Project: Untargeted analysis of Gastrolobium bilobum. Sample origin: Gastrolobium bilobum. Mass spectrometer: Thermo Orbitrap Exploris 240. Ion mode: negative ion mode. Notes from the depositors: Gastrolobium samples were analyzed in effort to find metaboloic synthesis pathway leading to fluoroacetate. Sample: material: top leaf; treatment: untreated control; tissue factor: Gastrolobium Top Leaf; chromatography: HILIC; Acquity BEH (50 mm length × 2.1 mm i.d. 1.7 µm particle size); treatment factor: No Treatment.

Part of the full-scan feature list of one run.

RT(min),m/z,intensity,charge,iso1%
2.14,147.0299,5.1e5,-,-
2.14,317.0101,4.5e5,-,-
2.14,307.1007,1.3e5,-,-
2.14,493.0737,1.2e5,-,-
2.14,333.0637,8.0e4,-,-
2.14,111.0087,6.5e4,-,-
2.14,71.0139,6.0e4,-,-
2.14,113.0357,2.1e5,-,-
2.14,483.1180,1.4e5,-,-
2.14,227.0543,9.7e4,-,-
2.15,115.0037,4.0e5,-,-
2.15,315.0423,2.6e5,-,-
2.15,301.0556,1.0e5,-,-
2.15,339.9615,7.2e4,-,-
2.15,297.0308,6.8e4,-,-
2.15,317.9795,6.0e4,-,-
2.15,271.9743,4.5e5,-,-
2.15,353.0691,3.7e5,-,-
2.15,439.1172,2.9e5,-,-
2.15,363.0244,2.7e5,-,-
2.15,230.9711,1.1e5,-,-
2.15,473.1623,1.1e5,-,-
2.15,189.0048,7.8e4,-,-
2.15,404.0274,7.4e4,-,-
2.15,365.0724,6.1e4,-,-
2.15,449.0723,9.7e4,-,-
2.15,216.0237,9.2e4,-,-
2.15,421.0565,6.8e4,-,-
2.15,416.0925,5.1e4,-,-
2.15,345.0916,5.6e5,1,11
2.15,267.0210,1.5e5,-,-
2.15,517.0601,8.4e4,-,-
2.15,431.0118,6.2e4,-,-
2.16,369.0422,5.2e4,-,-
2.16,413.0790,9.8e4,-,-
2.16,287.0500,9.0e4,-,-
2.16,347.0597,3.3e5,-,-
2.17,355.0458,3.4e5,-,-
2.17,300.0812,1.2e5,-,-
2.17,68.9959,1.1e5,-,-
2.17,322.0634,8.6e4,-,-
2.17,414.0105,5.7e4,-,-
2.17,327.0933,5.1e4,-,-
2.17,214.0332,2.9e5,-,-
2.17,174.0884,2.0e5,-,-
2.17,273.9422,1.6e5,-,-
2.17,366.1516,1.1e5,-,-
2.17,325.0899,5.6e4,-,-
2.17,175.9417,5.3e4,-,-
2.17,338.1094,5.2e5,1,11
2.17,315.0810,3.4e5,-,-
2.17,360.0912,2.8e5,1,21
2.17,236.0152,2.2e5,-,-
2.17,337.0630,2.1e5,-,-
2.17,128.0353,1.8e5,-,-
2.17,286.9741,1.3e5,-,-
2.17,245.9708,9.0e4,-,-
2.17,302.0494,7.5e4,-,-
2.17,347.0183,7.5e4,-,-
2.17,231.0233,7.0e4,-,-
2.17,359.0453,6.9e4,-,-
2.17,116.9286,6.0e4,-,-
2.17,382.0734,5.5e4,-,-
2.18,232.9104,1.1e5,-,-
2.18,227.9368,1.1e5,-,-
2.18,102.0560,9.2e4,-,-
2.18,431.0919,6.7e4,-,-
2.18,168.0280,5.7e4,-,-
2.18,311.1098,1.5e5,-,-
2.18,68.9958,1.1e5,-,-
2.18,231.9165,9.2e4,-,-
2.18,157.9314,6.4e4,-,-
2.18,215.0328,5.1e5,-,-
2.18,242.0518,2.1e5,-,-
2.18,191.0674,2.1e5,-,-
2.18,191.0472,1.8e5,-,-
2.18,217.0298,1.5e5,-,-
2.18,237.0616,1.2e5,-,-
2.18,343.0457,9.5e4,-,-
2.18,293.0491,4.1e5,-,-
2.18,299.9192,4.1e5,-,-
2.18,288.9546,3.3e5,-,-
2.18,290.9524,1.9e5,-,-
2.18,128.9595,7.4e4,-,-
2.18,166.0439,5.4e4,-,-
2.19,87.0087,1.2e5,-,-
2.19,408.8809,6.0e4,-,-
2.19,143.9521,5.1e4,-,-
2.19,383.0847,5.5e5,1,20
2.19,365.0726,7.3e4,-,-
2.19,80.0016,5.6e4,-,-
2.19,355.0094,5.7e4,-,-
2.20,461.1514,1.8e5,-,-
2.20,260.0469,6.9e4,-,-
2.20,182.9989,1.0e5,-,-
2.20,82.9719,6.1e4,-,-
2.20,68.9959,1.2e5,-,-
2.20,533.1727,1.8e5,-,-
2.20,290.9810,1.2e5,-,-
2.20,222.9837,8.9e4,-,-
2.20,404.1045,8.3e4,-,-
2.20,157.8718,6.0e4,-,-
2.21,146.0346,7.1e4,-,-
2.21,399.9716,7.0e4,-,-
2.21,305.0127,2.0e5,-,-
2.22,292.0058,5.3e4,-,-
2.22,391.8712,7.2e4,-,-
2.22,401.1299,6.4e4,-,-
2.22,158.0459,1.2e5,-,-
2.22,476.1022,1.2e5,-,-
2.22,361.9818,1.0e5,-,-
2.22,243.0180,8.6e4,-,-
2.22,418.0602,7.8e4,-,-
2.22,398.0318,6.2e4,-,-
2.23,454.1202,3.7e5,1,17
2.23,525.1212,2.0e5,1,23
2.23,68.9958,1.3e5,-,-
2.23,202.0357,1.1e5,-,-
2.23,396.0786,1.0e5,-,-
2.23,547.1038,1.0e5,-,-
2.23,227.9368,8.8e4,-,-
2.23,356.9793,8.3e4,-,-
2.23,230.9126,6.3e4,-,-
2.23,218.0669,6.0e4,-,-
2.23,330.0443,4.0e5,1,15
2.23,352.0262,6.8e4,-,-
2.23,429.9689,5.6e4,-,-
2.23,360.0337,5.1e4,-,-
2.23,317.0548,3.1e5,-,-
2.23,98.9068,6.9e4,-,-
2.23,535.1880,6.7e4,-,-
2.23,358.9685,6.1e4,-,-
2.24,180.9731,7.3e4,-,-
2.24,394.8906,6.8e4,-,-
2.24,367.9064,6.0e4,-,-
2.24,280.9522,5.1e4,-,-
2.24,89.0244,5.6e5,-,-
2.24,327.0309,2.7e5,-,-
2.24,226.9965,1.7e5,-,-
2.24,197.9632,1.3e5,-,-
2.24,326.9035,1.1e5,-,-
2.24,248.9603,9.9e4,-,-
2.24,146.9659,2.6e5,-,-
2.24,191.0675,1.2e5,-,-
2.24,258.9159,1.0e5,-,-
2.24,395.0184,5.2e4,-,-
2.24,260.9162,5.1e4,-,-
2.24,365.0726,5.3e4,-,-
2.25,90.9998,3.4e5,-,-
2.25,68.9959,1.5e5,-,-
2.25,182.9774,1.0e5,-,-
2.25,168.9894,6.4e4,-,-
2.25,201.0017,6.0e4,-,-
2.25,228.9792,5.5e4,-,-
2.25,217.9918,1.0e5,-,-
2.25,306.0764,9.1e4,-,-
2.25,459.1356,6.5e4,-,-
2.25,335.0597,1.4e5,-,-
2.26,79.0176,5.8e4,-,-
2.26,182.9989,1.1e5,-,-
2.26,193.0353,7.3e4,-,-
2.26,404.1046,6.9e4,-,-
2.27,90.9998,3.6e5,-,-
2.27,401.1301,6.7e4,-,-
2.27,418.1207,5.7e4,-,-
2.27,254.0154,1.9e5,-,-
2.27,98.9067,6.3e4,-,-
2.27,96.0203,6.1e4,-,-
2.27,248.9217,9.1e4,-,-
2.28,255.0552,9.3e4,-,-
2.28,311.0150,9.3e4,-,-
2.28,252.9729,8.4e4,-,-
2.28,232.9446,6.5e4,-,-
2.28,159.8867,5.3e4,-,-
2.28,227.0328,5.1e4,-,-
2.28,115.0037,1.3e5,-,-
2.28,89.0244,6.0e5,-,-
2.28,164.9570,2.1e5,-,-
2.28,273.9423,1.8e5,-,-
2.28,336.8874,1.4e5,-,-
2.28,224.8035,1.0e5,-,-
2.28,175.0612,8.3e4,-,-
2.28,203.9368,6.4e4,-,-
2.28,196.8944,1.9e5,-,-
2.28,168.9812,1.4e5,-,-
2.28,231.9469,9.1e4,-,-
2.28,284.9159,9.0e4,-,-
2.28,466.8016,6.3e4,-,-
2.28,111.0088,5.9e4,-,-
2.28,231.9433,5.7e4,-,-
2.28,388.8762,5.4e4,-,-
2.28,135.0299,5.3e4,-,-
2.29,132.0302,2.4e5,-,-
2.29,142.9750,1.8e5,-,-
2.29,227.9368,1.7e5,-,-
2.29,159.9653,1.3e5,-,-
2.29,249.9422,1.0e5,-,-
2.29,510.8590,1.0e5,-,-
2.29,230.0070,1.0e5,-,-
2.29,263.0173,8.8e4,-,-
2.29,230.7663,7.7e4,-,-
2.29,186.9341,6.9e4,-,-
2.29,564.7787,5.9e4,-,-
2.29,368.8246,5.8e4,-,-
2.29,360.0338,5.3e4,-,-
2.29,210.9625,6.1e5,-,-
2.29,237.8976,5.7e5,-,-
2.29,317.0102,4.4e5,-,-
2.29,390.9004,1.3e5,-,-
2.29,481.0964,9.5e4,-,-
2.29,155.8742,8.3e4,-,-
2.29,78.9592,7.5e4,-,-
2.29,423.0544,6.4e4,-,-
2.29,226.8012,5.9e4,-,-
2.29,246.9877,5.5e4,-,-
2.29,238.8976,5.5e4,-,-
2.29,314.9054,4.4e5,-,-
2.29,260.9593,3.5e5,-,-
2.29,412.8823,3.4e5,-,-
2.29,216.9284,2.8e5,-,-
2.29,444.8196,1.5e5,-,-
2.29,135.0185,1.4e5,-,-
2.29,434.8643,1.2e5,-,-
2.29,387.0099,1.1e5,-,-
2.29,335.8745,9.6e4,-,-
2.29,234.7614,9.3e4,-,-
2.29,363.8762,7.7e4,-,-
2.29,460.9466,7.7e4,-,-
2.29,289.8692,6.3e4,-,-
2.29,283.9032,6.0e4,-,-
2.29,192.0231,1.2e5,-,-
2.29,532.8412,1.2e5,-,-
2.29,200.9863,8.5e4,-,-
2.29,207.0146,8.0e4,-,-
2.29,542.7963,6.4e4,-,-
2.29,446.8203,5.9e4,-,-
2.30,346.8427,9.9e4,-,-
2.30,232.7638,9.9e4,-,-
2.30,198.9178,6.7e4,-,-
2.30,209.0302,6.4e4,-,-
2.30,91.0000,3.5e5,-,-
2.30,188.9416,1.5e5,-,-
2.30,267.9528,7.3e4,-,-
2.30,229.9372,5.8e5,1,6
2.30,390.8704,2.6e5,-,-
2.30,157.9314,5.5e4,-,-
2.30,196.9761,1.1e5,-,-
2.30,143.9520,7.6e4,-,-
2.31,233.9297,3.2e5,-,-
2.31,362.8754,2.6e5,-,-
2.31,232.9106,1.4e5,-,-
2.31,173.0091,1.2e5,-,-
2.31,231.9165,8.9e4,-,-
2.31,294.8713,1.1e5,-,-
2.31,185.9473,8.9e4,-,-
2.31,316.8533,7.0e4,-,-
2.31,182.9989,1.2e5,-,-
2.31,80.0016,5.1e4,-,-
2.32,91.0002,3.5e5,-,-
2.32,118.9925,1.6e5,-,-
2.32,182.9803,8.5e4,-,-
2.32,264.8818,7.8e4,-,-
2.32,305.8850,7.3e4,-,-
2.32,232.9446,6.4e4,-,-
2.32,297.9849,5.6e4,-,-
2.32,266.8822,5.3e4,-,-
2.32,299.9192,1.5e5,-,-
2.32,288.9546,1.5e5,-,-
2.32,68.9960,1.2e5,-,-
2.32,332.8693,6.4e4,-,-
2.33,227.0585,8.5e4,-,-
2.33,218.9653,1.1e5,-,-
2.33,226.9964,1.1e5,-,-
2.33,159.8868,7.0e4,-,-
2.34,203.0197,2.7e5,-,-
2.34,254.0154,1.4e5,-,-
2.34,305.0127,7.3e4,-,-
2.34,89.0244,6.5e5,-,-
2.34,154.0622,8.5e4,-,-
2.35,183.0002,1.5e5,-,-
2.35,383.0834,1.4e5,1,21
2.35,149.0455,1.1e5,-,-
2.35,405.1016,1.0e5,-,-
2.35,105.0193,1.0e5,-,-
2.35,293.0632,9.0e4,-,-
2.35,273.0206,6.4e4,-,-
2.35,179.0561,2.7e5,-,-
2.35,131.0826,2.2e5,-,-
2.35,271.0814,1.7e5,-,-
2.35,319.0348,1.3e5,-,-
2.35,68.9960,1.2e5,-,-
2.35,347.2163,1.1e5,-,-
2.35,209.0667,8.4e4,-,-
2.35,445.1930,7.0e4,-,-
2.35,393.2214,6.7e4,-,-
2.35,275.0295,6.0e4,-,-
2.35,99.0088,5.8e4,-,-
2.35,259.0435,3.7e5,-,-
2.35,276.0337,3.1e5,-,-
2.35,241.0919,2.8e5,-,-
2.35,321.0350,1.1e5,-,-
2.35,309.0794,7.1e4,-,-
2.35,387.0220,6.9e4,-,-
2.35,273.0292,5.2e4,-,-
2.35,100.9041,5.2e4,-,-
2.36,182.9777,1.3e5,-,-
2.36,228.9792,7.2e4,-,-
2.36,146.9659,1.3e5,-,-
2.37,198.8948,7.4e4,-,-
2.37,220.9624,5.5e4,-,-
2.37,346.8252,5.3e4,-,-
2.37,209.9189,1.2e5,-,-
2.37,408.8465,8.7e4,-,-
2.37,104.9289,8.5e4,-,-
2.37,410.8424,7.7e4,-,-
2.37,340.8598,5.9e5,-,-
2.37,130.9397,1.6e5,-,-
2.37,150.9345,1.3e5,-,-
2.37,100.9050,7.1e4,-,-
2.37,285.9085,7.0e4,-,-
2.37,390.8403,5.3e4,-,-
2.37,150.9164,5.3e4,-,-
2.37,342.8548,5.1e5,1,8
2.37,148.9188,3.9e5,-,-
2.37,338.8592,2.7e5,-,-
2.37,148.9390,2.6e5,-,-
2.37,102.9335,2.2e5,-,-
2.37,235.9261,1.9e5,-,-
2.37,260.9163,1.4e5,-,-
2.37,196.9218,1.1e5,-,-
2.37,488.7886,1.0e5,-,-
2.37,486.7900,8.0e4,-,-
2.37,357.8493,6.6e4,-,-
2.37,492.7822,6.2e4,-,-
2.37,211.9146,6.0e4,-,-
2.37,234.9393,5.8e4,-,-
2.37,330.8298,5.5e4,-,-
2.38,490.7856,1.0e5,-,-
2.38,68.9959,9.3e4,-,-
2.38,163.9135,5.3e4,-,-
2.38,292.9814,7.8e4,-,-
2.39,132.9919,5.7e5,-,-
2.39,406.8466,6.8e4,-,-
2.39,262.9117,6.5e4,-,-
2.39,227.0552,6.4e4,-,-
2.39,328.9038,6.1e4,-,-
2.39,266.8822,5.6e4,-,-
2.39,193.9268,5.3e4,-,-
2.39,388.8416,6.1e4,-,-
2.40,182.9846,3.4e5,-,-
2.40,224.8034,8.2e4,-,-
2.40,193.0604,5.6e4,-,-
2.41,68.0016,1.1e5,-,-
2.41,259.0223,6.5e4,-,-
2.41,183.0026,5.5e4,-,-
2.41,210.8841,8.7e4,-,-
2.41,96.0203,5.5e4,-,-
2.41,136.8631,5.3e5,-,-
2.41,182.9990,1.6e5,-,-
2.41,182.9979,1.4e5,-,-
2.41,157.8719,5.9e4,-,-
2.41,226.8012,5.8e4,-,-
2.41,376.0553,5.1e4,-,-
2.41,229.0088,8.1e4,-,-
2.42,259.0435,1.9e5,-,-
2.42,182.9747,6.6e4,-,-
2.42,248.9606,5.3e4,-,-
2.42,164.9570,9.2e4,-,-
2.43,234.7615,8.1e4,-,-
2.43,276.0337,2.4e5,-,-
2.43,68.9960,1.4e5,-,-
2.43,195.0510,8.8e4,-,-
2.43,196.8943,9.3e4,-,-
2.43,332.8692,5.7e4,-,-
2.43,264.8819,7.4e4,-,-
2.44,182.9846,4.0e5,-,-
2.44,197.9631,1.7e5,-,-
2.45,100.9050,6.3e4,-,-
2.45,182.9803,1.6e5,-,-
2.45,232.7639,1.1e5,-,-
2.45,142.8966,9.3e4,-,-
2.45,394.8907,8.3e4,-,-
2.45,180.9732,7.7e4,-,-
2.45,230.7663,7.1e4,-,-
2.45,410.8122,5.3e4,-,-
2.45,340.8358,5.9e4,-,-
2.46,138.8601,1.1e5,-,-
2.46,228.9792,8.7e4,-,-
2.46,145.9418,7.2e4,-,-
2.46,247.9600,6.4e4,-,-
2.46,189.9315,1.7e5,-,-
2.46,93.0079,4.8e5,-,-
2.46,66.0098,9.7e4,-,-
2.46,129.9758,9.4e4,-,-
2.46,155.8742,7.9e4,-,-
2.46,335.8620,7.7e4,-,-
2.46,257.9191,5.5e4,-,-
2.46,349.8671,5.1e4,-,-
2.46,159.8868,1.2e5,-,-
2.46,342.8246,6.6e4,-,-
